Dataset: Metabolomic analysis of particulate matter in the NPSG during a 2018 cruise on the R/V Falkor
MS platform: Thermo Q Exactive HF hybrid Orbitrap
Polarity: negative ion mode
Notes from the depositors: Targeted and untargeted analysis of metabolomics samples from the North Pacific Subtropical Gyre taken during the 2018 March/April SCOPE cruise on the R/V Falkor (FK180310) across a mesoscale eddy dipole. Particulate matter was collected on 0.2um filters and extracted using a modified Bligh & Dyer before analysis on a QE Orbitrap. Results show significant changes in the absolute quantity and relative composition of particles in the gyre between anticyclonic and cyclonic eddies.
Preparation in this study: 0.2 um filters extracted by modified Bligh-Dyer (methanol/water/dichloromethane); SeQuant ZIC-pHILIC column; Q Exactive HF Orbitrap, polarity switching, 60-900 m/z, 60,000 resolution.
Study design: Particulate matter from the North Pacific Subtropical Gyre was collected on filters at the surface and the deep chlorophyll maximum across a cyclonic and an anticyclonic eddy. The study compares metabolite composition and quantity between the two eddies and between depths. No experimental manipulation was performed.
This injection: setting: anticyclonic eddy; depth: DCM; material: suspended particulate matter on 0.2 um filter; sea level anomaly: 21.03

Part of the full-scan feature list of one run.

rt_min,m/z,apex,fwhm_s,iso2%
12.22,144.056,1.4e5,11,-
12.22,97.039,1.3e5,7,-
12.22,114.019,9.8e4,8,-
12.23,115.075,4.0e5,137,-
12.23,133.013,2.6e5,16,-
12.23,75.008,1.4e5,69,-
12.23,273.135,1.0e5,16,-
12.25,103.003,6.4e5,30,-
12.25,86.024,2.1e5,26,-
12.25,121.040,1.5e5,8,-
12.26,61.027,2.0e5,30,-
12.26,237.124,9.8e4,29,-
12.28,60.967,5.0e5,6,-
12.28,146.071,1.3e5,12,-
12.29,82.029,4.6e5,4,-
12.29,65.013,4.2e5,11,-
12.29,105.045,3.4e5,12,-
12.29,65.997,2.2e5,10,-
12.29,99.019,1.7e5,11,-
12.29,143.070,1.4e5,41,-
12.31,128.034,1.1e5,10,-
12.31,149.994,9.2e4,6,-
12.32,227.319,1.9e5,16,-
12.34,172.062,1.5e5,19,-
12.34,202.073,8.9e4,11,-
12.35,206.952,1.8e5,35,-
12.35,256.947,1.4e5,69,-
12.35,103.039,7.6e4,14,-
12.37,560.876,1.0e5,6,-
12.38,63.999,1.5e5,10,-
12.38,74.024,1.1e5,19,-
12.40,61.009,1.6e5,26,-
12.40,89.023,1.3e5,25,-
12.43,61.002,2.6e5,11,-
12.44,60.870,5.2e5,10,-
12.46,68.013,4.5e5,7,-
12.46,82.029,3.9e5,4,-
12.46,90.009,1.8e5,17,-
12.46,60.974,1.7e5,27,-
12.46,114.019,1.2e5,12,-
12.46,84.008,8.9e4,8,-
12.47,273.135,1.1e5,12,-
12.49,61.027,2.3e5,27,-
12.51,231.087,7.1e4,5,-
12.52,149.994,9.9e4,9,-
12.54,100.984,2.6e5,49,-
12.54,198.956,9.8e4,17,-
12.55,60.869,5.9e5,14,-
12.55,60.978,1.2e5,10,-
12.55,101.034,1.0e5,19,-
12.57,61.017,4.6e5,10,-
12.57,213.073,9.8e4,9,-
12.58,213.149,1.5e5,21,-
12.58,173.082,1.2e5,13,-
12.60,165.019,1.0e5,12,-
12.61,219.175,4.2e5,199,-
12.61,74.024,1.4e5,21,-
12.61,137.940,1.1e5,13,-
12.61,157.015,1.1e5,20,-
12.64,93.033,2.5e5,38,-
12.66,60.979,1.3e5,8,-
12.66,217.108,8.1e4,9,-
12.67,129.091,1.4e5,22,-
12.67,80.011,1.2e5,20,-
12.67,171.138,1.1e5,8,-
12.67,289.130,1.1e5,23,-
12.67,201.077,8.7e4,9,-
12.69,233.103,8.5e4,5,-
12.70,114.935,2.9e5,59,-
12.70,94.913,1.4e5,14,-
12.73,65.997,2.0e5,14,-
12.73,108.019,1.8e5,31,-
12.73,99.019,1.2e5,10,-
12.73,155.071,6.7e4,7,-
12.75,117.091,8.1e4,5,-
12.76,134.035,4.0e5,10,-
12.76,157.051,3.0e5,5,-
12.76,135.982,1.1e5,10,-
12.76,108.056,7.8e4,8,-
12.78,131.035,4.1e5,7,-
12.78,118.040,3.9e5,4,-
12.78,187.062,2.1e5,11,-
12.78,93.008,1.8e5,8,-
12.78,144.056,1.5e5,8,-
12.78,198.078,8.8e4,7,-
12.81,243.123,9.2e4,5,-
12.82,81.045,3.7e5,15,-
12.82,186.078,2.3e5,11,-
12.82,273.135,1.1e5,8,-
12.82,116.024,1.1e5,11,-
12.82,89.023,1.0e5,10,-
12.85,61.003,4.5e5,5,-
12.87,68.013,6.6e5,4,-
12.87,148.051,6.2e5,5,-
12.87,92.024,5.7e5,5,-
12.87,105.045,5.0e5,6,-
12.87,120.056,4.7e5,5,-
12.87,122.035,4.4e5,14,-
12.87,121.051,4.4e5,5,-
12.87,136.051,4.4e5,6,-
